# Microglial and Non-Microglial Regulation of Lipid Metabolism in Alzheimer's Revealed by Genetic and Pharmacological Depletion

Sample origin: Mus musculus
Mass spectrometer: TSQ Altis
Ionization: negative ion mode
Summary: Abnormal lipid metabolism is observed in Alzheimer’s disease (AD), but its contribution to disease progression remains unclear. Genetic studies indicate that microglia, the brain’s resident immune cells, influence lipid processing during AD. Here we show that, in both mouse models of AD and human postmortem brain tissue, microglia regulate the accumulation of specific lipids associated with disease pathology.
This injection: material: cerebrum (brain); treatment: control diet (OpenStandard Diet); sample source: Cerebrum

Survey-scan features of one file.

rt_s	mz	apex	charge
26	923.5	4.6e4	-
26	868.1	4.6e4	-
26	924.7	4.5e4	-
26	611.7	4.5e4	-
26	827.8	3.9e4	-
26	968.7	3.8e4	-
26	989.4	3.2e4	1
26	925.1	3.1e4	-
27	704.3	5.4e4	-
27	654.7	5.4e4	-
27	978.2	5.0e4	-
27	623.7	4.9e4	-
27	963.0	4.8e4	-
27	634.4	4.6e4	-
27	850.4	4.5e4	-
27	672.4	4.5e4	-
27	691.6	4.3e4	-
27	940.2	4.3e4	-
27	827.5	4.2e4	-
27	865.9	4.1e4	1
27	903.0	4.1e4	-
27	909.0	4.0e4	-
27	915.8	3.8e4	-
27	933.3	3.8e4	-
27	884.1	3.6e4	-
27	961.9	3.1e4	-
27	971.7	2.8e4	-
28	682.6	8.1e4	-
28	602.5	7.7e4	-
28	648.4	6.6e4	-
28	813.6	6.2e4	-
28	965.1	6.0e4	-
28	730.1	5.8e4	-
28	630.8	5.8e4	-
28	876.1	5.6e4	-
28	700.1	5.5e4	-
28	664.9	5.5e4	-
28	849.0	5.3e4	-
28	612.1	5.3e4	-
28	696.2	5.0e4	-
28	832.1	4.8e4	-
28	741.2	4.6e4	-
28	930.7	4.6e4	1
28	947.0	4.2e4	-
28	723.9	3.9e4	-
28	934.6	3.8e4	-
28	959.2	3.3e4	-
28	951.6	2.8e4	-
28	855.2	2.6e4	-
28	998.2	2.5e4	-
29	626.7	8.9e4	-
29	842.9	7.5e4	-
29	643.5	6.3e4	-
29	852.5	6.1e4	-
29	663.7	6.0e4	-
29	805.6	6.0e4	-
29	769.0	5.9e4	-
29	717.8	5.8e4	-
29	813.4	5.5e4	-
29	642.3	5.4e4	-
29	759.8	5.0e4	-
29	737.4	4.9e4	-
29	705.5	4.8e4	-
29	973.0	4.3e4	-
29	912.3	4.1e4	-
29	977.3	4.1e4	-
29	976.4	3.8e4	-
29	799.6	3.8e4	-
29	914.7	3.8e4	-
29	905.3	3.1e4	-
29	996.5	3.1e4	-
29	901.4	2.4e4	-
30	653.0	6.5e4	-
30	873.5	5.9e4	-
30	809.3	5.8e4	-
30	787.0	5.5e4	-
30	641.4	5.5e4	-
30	634.8	5.4e4	-
30	692.5	5.4e4	-
30	676.9	5.4e4	-
30	746.0	5.4e4	-
30	631.6	5.3e4	-
30	828.6	5.3e4	-
30	929.6	4.9e4	-
30	969.6	4.9e4	-
30	899.2	4.8e4	1
30	650.3	4.6e4	-
30	971.2	4.6e4	-
30	896.4	4.5e4	1
30	986.8	4.2e4	-
30	936.0	3.9e4	-
30	941.0	3.8e4	-
30	999.4	3.3e4	-
30	946.1	2.8e4	-
30	658.4	1.1e5	-
30	795.1	8.8e4	-
30	601.8	7.6e4	-
30	603.7	7.2e4	-
30	650.8	6.8e4	-
30	666.4	6.7e4	-
30	714.5	6.4e4	-
30	669.5	6.1e4	-
30	655.4	5.6e4	-
30	696.7	5.6e4	-
30	711.4	5.5e4	-
30	984.6	5.5e4	1
30	605.7	5.5e4	-
30	648.7	5.4e4	-
30	643.9	5.2e4	-
30	621.8	5.2e4	-
30	639.8	5.1e4	-
30	690.5	5.0e4	-
30	782.5	5.0e4	-
30	689.5	4.9e4	-
30	697.9	4.9e4	-
30	614.5	4.8e4	-
30	721.2	4.8e4	-
30	627.3	4.5e4	-
30	854.3	4.4e4	-
30	918.4	4.2e4	-
30	951.9	4.2e4	-
30	947.6	4.2e4	-
30	717.0	3.9e4	-
30	938.5	3.6e4	-
31	660.0	7.9e4	-
31	632.9	6.9e4	-
31	707.0	6.7e4	-
31	757.6	6.6e4	-
31	702.1	6.3e4	-
31	664.4	5.9e4	-
31	713.9	5.1e4	-
31	661.4	5.0e4	-
31	925.8	4.9e4	-
31	800.6	4.2e4	-
31	895.9	3.1e4	-
31	966.9	2.9e4	-
32	724.4	7.8e4	-
32	797.2	7.0e4	-
32	878.6	7.0e4	-
32	884.5	6.8e4	-
32	772.1	5.9e4	-
32	826.0	5.4e4	-
32	907.8	5.2e4	-
32	815.4	5.2e4	-
32	638.4	5.1e4	-
32	919.1	4.9e4	1
32	622.4	4.7e4	-
32	843.5	4.6e4	-
32	783.7	4.6e4	-
32	988.2	4.4e4	-
32	703.6	4.4e4	-
32	917.4	4.1e4	-
32	787.8	4.0e4	-
32	956.7	3.7e4	-
32	993.8	3.3e4	-
32	981.4	3.3e4	-
32	999.0	3.0e4	-
32	954.1	3.0e4	-
32	990.0	2.9e4	-
32	979.8	2.8e4	-
32	872.9	2.8e4	-
33	784.6	8.0e4	1
33	619.8	7.7e4	-
33	607.8	6.2e4	-
33	911.0	6.1e4	-
33	609.3	5.5e4	-
33	617.1	5.3e4	-
33	681.1	5.2e4	-
33	695.4	5.0e4	-
33	874.7	4.9e4	-
33	971.6	4.6e4	-
33	651.3	4.2e4	-
33	869.0	4.2e4	-
33	869.8	4.2e4	-
33	668.0	4.0e4	-
33	956.0	3.8e4	-
33	632.1	3.3e4	-
34	600.8	7.8e4	-
34	882.2	6.6e4	-
34	757.9	5.9e4	-
34	621.0	5.8e4	-
34	907.1	4.8e4	-
34	829.5	4.7e4	-
34	856.3	4.5e4	-
34	911.6	4.1e4	-
34	799.9	3.9e4	-
34	986.3	3.9e4	-
34	946.7	3.8e4	-
34	901.9	3.5e4	-
34	953.6	3.5e4	-
34	942.3	3.0e4	-
34	725.5	9.3e4	-
34	742.7	8.0e4	-
34	831.5	6.2e4	-
34	619.0	6.0e4	-
34	697.7	5.3e4	-
34	611.8	4.8e4	-
34	783.3	4.7e4	-
34	990.6	4.7e4	-
34	652.0	4.2e4	-
34	985.4	3.8e4	-
34	998.5	3.5e4	-
34	993.2	3.3e4	-
34	967.8	2.5e4	-
35	658.7	7.1e4	-
35	602.8	6.9e4	-
35	756.3	4.9e4	-
35	638.0	4.9e4	-
35	646.4	4.8e4	-
35	908.7	4.1e4	-
35	970.6	4.1e4	-
35	912.8	4.0e4	-
35	920.2	3.9e4	-
35	951.1	3.8e4	-
35	871.8	3.5e4	-
35	936.6	3.3e4	-
36	816.6	7.5e4	-
36	614.1	6.9e4	-
36	617.8	6.6e4	-
36	818.0	6.0e4	-
36	941.4	4.9e4	-
36	782.8	4.8e4	-
36	996.8	4.1e4	-
36	872.5	3.7e4	-
36	984.2	2.9e4	-
36	997.4	2.8e4	-
37	701.4	1.5e5	-
37	894.4	5.1e4	-
37	664.1	4.7e4	-
37	622.2	4.2e4	-
37	829.9	4.0e4	-
37	662.6	3.9e4	-
37	972.6	3.3e4	-
37	898.2	3.3e4	-
38	675.3	6.0e4	-
38	695.8	5.0e4	-
38	638.9	5.0e4	-
38	626.4	4.6e4	-
38	812.1	4.2e4	-
38	943.4	3.7e4	1
38	974.2	3.3e4	-
38	978.6	3.3e4	-
38	994.9	3.2e4	-
38	743.7	7.8e4	-
38	781.5	5.9e4	-
38	770.9	5.3e4	-
38	996.1	5.2e4	-
38	870.4	4.8e4	-
38	981.7	4.3e4	-
38	873.2	4.3e4	-
38	953.1	3.9e4	-
38	928.8	3.7e4	-
38	989.5	3.4e4	-
38	957.9	3.1e4	-
38	977.3	2.4e4	-
39	725.2	7.2e4	-
39	760.4	6.9e4	-
39	714.0	6.4e4	-
39	613.6	6.1e4	-
39	639.7	5.3e4	-
39	623.7	4.0e4	-
39	983.3	3.1e4	-
39	937.1	2.5e4	-
40	756.7	7.4e4	-
40	626.0	6.5e4	-
40	857.1	6.1e4	-
40	864.4	6.0e4	-
40	909.5	4.7e4	-
40	650.1	4.6e4	-
40	974.7	4.4e4	-
40	803.7	3.5e4	-
40	948.5	3.4e4	-
40	965.3	2.9e4	-
41	906.6	6.3e4	-
41	625.2	5.5e4	-
41	785.5	5.4e4	-
41	612.2	4.5e4	-
41	869.4	4.4e4	-
41	880.9	3.9e4	-
41	949.8	3.4e4	-
41	948.9	2.7e4	-
41	853.9	2.4e4	-
42	797.5	9.4e4	-
42	669.1	5.8e4	-
42	920.7	4.2e4	-
42	940.6	3.7e4	-
42	706.6	3.5e4	-
42	981.1	3.3e4	-
42	959.5	2.7e4	-
42	952.5	2.7e4	-
42	740.5	8.2e4	-
42	661.0	6.7e4	-
42	878.4	5.6e4	-
42	870.0	5.4e4	-
42	633.1	5.4e4	-
42	608.5	5.3e4	-
42	652.5	4.9e4	-
42	898.9	4.9e4	1
42	623.1	4.7e4	-
42	618.3	4.4e4	-
42	942.7	4.1e4	1
42	904.9	4.0e4	-
42	928.2	3.9e4	-
42	934.5	3.6e4	-
42	945.6	3.5e4	-
42	997.2	3.2e4	-
42	966.9	2.7e4	-
43	737.2	7.1e4	-
43	824.4	6.8e4	-
43	743.4	6.3e4	-
43	830.6	5.8e4	-
43	812.9	5.4e4	-
43	873.6	3.9e4	-
43	923.1	2.8e4	-
43	956.0	2.5e4	-
44	753.6	8.2e4	-
44	737.8	7.4e4	-
44	760.8	7.0e4	-
44	817.0	5.8e4	-
44	710.8	5.6e4	-
44	741.2	5.4e4	-
44	612.9	5.3e4	-
44	717.9	5.2e4	-
44	832.0	4.9e4	-
44	647.8	4.9e4	-
44	759.2	4.8e4	-
44	649.8	4.6e4	-
44	904.4	4.3e4	-
44	929.3	3.8e4	-
45	643.1	6.9e4	-
45	615.5	6.3e4	-
45	800.3	4.7e4	-
45	733.5	4.5e4	-
45	828.3	4.2e4	-
45	636.5	4.1e4	-
45	871.6	3.6e4	-
45	964.9	2.8e4	-
45	851.2	2.8e4	-
46	630.0	6.3e4	-
46	692.9	5.5e4	-
46	973.7	5.5e4	1
46	680.7	5.3e4	-
46	801.8	3.8e4	-
46	982.8	3.5e4	-
46	657.6	3.5e4	-
46	940.3	3.4e4	-
46	972.1	3.1e4	1
46	980.1	2.6e4	-
47	785.0	5.9e4	-
47	617.3	5.3e4	-
47	903.3	5.2e4	-
47	642.9	4.8e4	-
47	902.5	4.2e4	-
47	928.6	4.0e4	-
47	960.6	3.5e4	-
47	912.0	2.5e4	-
47	798.0	5.5e4	-
47	671.7	4.1e4	-
47	925.4	3.9e4	-
47	941.8	3.8e4	-
47	975.8	3.7e4	-
47	971.1	3.1e4	-
47	997.7	2.9e4	-
47	970.2	2.9e4	-
48	701.7	9.3e4	-
48	812.5	7.1e4	-
48	712.1	5.4e4	-
48	637.5	5.3e4	-
48	622.8	4.7e4	-
48	826.9	4.6e4	-
48	829.7	4.5e4	-
48	799.3	3.8e4	-
48	980.8	3.4e4	-
48	978.2	2.8e4	-
48	901.3	2.7e4	-
48	923.3	2.0e4	-
49	787.7	6.3e4	-
49	699.0	6.0e4	-
49	989.1	3.5e4	-
49	952.7	3.5e4	-
49	632.2	3.3e4	-
49	985.4	2.6e4	-
50	781.3	5.9e4	-
50	967.0	4.3e4	-
50	843.6	4.2e4	-
50	807.9	3.8e4	-
50	919.0	3.5e4	-
50	934.3	3.3e4	-
51	679.2	7.2e4	-
51	814.4	6.2e4	-
51	635.0	5.6e4	-
51	733.1	5.3e4	-
51	631.1	4.6e4	-
51	610.4	3.5e4	-
51	947.1	3.3e4	1
51	972.5	2.7e4	-
51	961.0	1.9e4	-
51	600.8	7.2e4	-
51	607.4	4.2e4	-
51	828.5	3.8e4	-
